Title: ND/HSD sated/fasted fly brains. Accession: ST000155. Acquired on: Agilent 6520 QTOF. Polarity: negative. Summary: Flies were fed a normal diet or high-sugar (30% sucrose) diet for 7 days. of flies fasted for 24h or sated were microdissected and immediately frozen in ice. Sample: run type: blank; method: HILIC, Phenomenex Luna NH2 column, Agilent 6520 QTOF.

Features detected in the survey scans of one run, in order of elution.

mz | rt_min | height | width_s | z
261.057 | 1.71 | 7.3e2 | 35 | -
112.985 | 1.71 | 6.6e2 | 20 | -
405.308 | 1.73 | 1.1e3 | 9 | -
727.996 | 1.73 | 6.5e2 | 13 | -
284.268 | 1.73 | 5.9e2 | 18 | -
1010.022 | 1.73 | 5.7e2 | 19 | -
227.201 | 1.74 | 9.1e2 | 31 | -
410.329 | 1.74 | 9.0e2 | 8 | -
364.287 | 1.74 | 8.4e2 | 6 | -
1031.979 | 1.74 | 8.0e2 | 19 | -
243.179 | 1.74 | 7.5e2 | 11 | -
382.298 | 1.74 | 6.6e2 | 8 | -
138.019 | 1.74 | 6.2e2 | 6 | -
695.313 | 1.74 | 6.0e2 | 14 | -
881.024 | 1.74 | 5.8e2 | 21 | -
322.277 | 1.76 | 7.5e2 | 6 | -
337.902 | 1.76 | 7.0e2 | 7 | -
199.167 | 1.76 | 6.2e2 | 8 | -
444.328 | 1.76 | 5.5e2 | 6 | -
176.929 | 1.81 | 1.2e3 | 9 | -
138.940 | 1.81 | 1.2e3 | 24 | -
192.903 | 1.81 | 1.1e3 | 52 | -
214.911 | 1.81 | 9.3e2 | 22 | -
212.912 | 1.81 | 6.4e2 | 28 | -
339.035 | 1.83 | 8.2e2 | 12 | -
366.889 | 1.83 | 7.1e2 | 8 | -
271.085 | 1.83 | 5.8e2 | 7 | -
204.911 | 1.84 | 6.8e2 | 9 | -
605.995 | 1.84 | 6.2e2 | 9 | -
1062.016 | 1.84 | 5.6e2 | 16 | -
275.104 | 1.86 | 7.3e2 | 11 | -
294.889 | 1.86 | 6.3e2 | 11 | -
173.076 | 1.86 | 5.7e2 | 32 | -
330.985 | 1.86 | 5.3e2 | 10 | -
362.288 | 1.88 | 5.4e2 | 12 | -
695.314 | 1.88 | 5.3e2 | 19 | -
209.932 | 1.88 | 5.2e2 | 13 | -
114.926 | 1.89 | 6.5e2 | 41 | -
268.903 | 1.89 | 5.9e2 | 10 | -
137.935 | 1.89 | 5.1e2 | 30 | -
165.020 | 1.91 | 1.0e3 | 12 | -
287.910 | 1.91 | 9.9e2 | 14 | -
366.882 | 1.91 | 5.9e2 | 15 | -
621.317 | 1.93 | 9.1e2 | 25 | -
370.869 | 1.93 | 6.2e2 | 9 | -
98.952 | 1.94 | 8.4e2 | 49 | -
285.048 | 1.94 | 7.1e2 | 14 | -
174.058 | 1.96 | 6.9e2 | 18 | -
1031.981 | 1.96 | 6.6e2 | 22 | -
94.980 | 1.98 | 9.2e2 | 15 | -
254.958 | 1.98 | 7.2e2 | 22 | -
199.170 | 1.98 | 6.1e2 | 16 | -
134.973 | 1.99 | 1.0e3 | 38 | -
122.968 | 2.01 | 9.8e2 | 22 | -
152.034 | 2.01 | 5.7e2 | 36 | -
374.298 | 2.03 | 1.0e3 | 22 | -
239.060 | 2.03 | 8.6e2 | 20 | -
362.292 | 2.03 | 6.2e2 | 7 | -
155.065 | 2.04 | 5.4e2 | 15 | -
599.528 | 2.04 | 5.1e2 | 23 | -
247.045 | 2.06 | 1.2e3 | 9 | -
204.912 | 2.06 | 6.1e2 | 15 | -
243.177 | 2.06 | 6.1e2 | 11 | -
138.019 | 2.06 | 5.5e2 | 27 | -
177.045 | 2.08 | 7.6e2 | 9 | -
728.002 | 2.08 | 5.9e2 | 7 | -
351.308 | 2.09 | 8.8e2 | 25 | -
123.010 | 2.11 | 8.0e2 | 10 | -
400.312 | 2.11 | 7.5e2 | 12 | -
563.552 | 2.11 | 6.2e2 | 19 | -
340.289 | 2.11 | 5.6e2 | 6 | -
405.309 | 2.13 | 8.1e2 | 26 | -
410.326 | 2.13 | 7.3e2 | 12 | -
193.049 | 2.13 | 6.9e2 | 8 | -
373.305 | 2.13 | 5.7e2 | 34 | -
623.318 | 2.13 | 5.1e2 | 12 | -
364.284 | 2.14 | 6.9e2 | 31 | -
881.022 | 2.14 | 6.6e2 | 49 | -
806.233 | 2.14 | 6.5e2 | 5 | -
794.005 | 2.14 | 6.5e2 | 41 | -
729.245 | 2.14 | 5.2e2 | 10 | -
313.075 | 2.16 | 6.4e2 | 18 | -
348.324 | 2.18 | 1.1e3 | 9 | -
165.038 | 2.18 | 6.9e2 | 10 | -
269.036 | 2.18 | 5.3e2 | 5 | -
429.342 | 2.19 | 8.5e2 | 22 | -
223.028 | 2.19 | 7.3e2 | 25 | -
400.309 | 2.19 | 5.7e2 | 19 | -
253.092 | 2.21 | 1.2e3 | 30 | -
138.941 | 2.21 | 7.7e2 | 11 | -
322.282 | 2.21 | 5.8e2 | 9 | -
436.282 | 2.21 | 5.4e2 | 6 | -
337.494 | 2.23 | 7.3e2 | 15 | -
285.042 | 2.23 | 6.2e2 | 11 | -
155.949 | 2.24 | 1.1e3 | 15 | -
310.309 | 2.24 | 1.0e3 | 17 | -
176.980 | 2.24 | 8.6e2 | 7 | -
193.056 | 2.24 | 7.1e2 | 14 | -
253.029 | 2.26 | 8.9e2 | 17 | -
362.291 | 2.26 | 6.8e2 | 10 | -
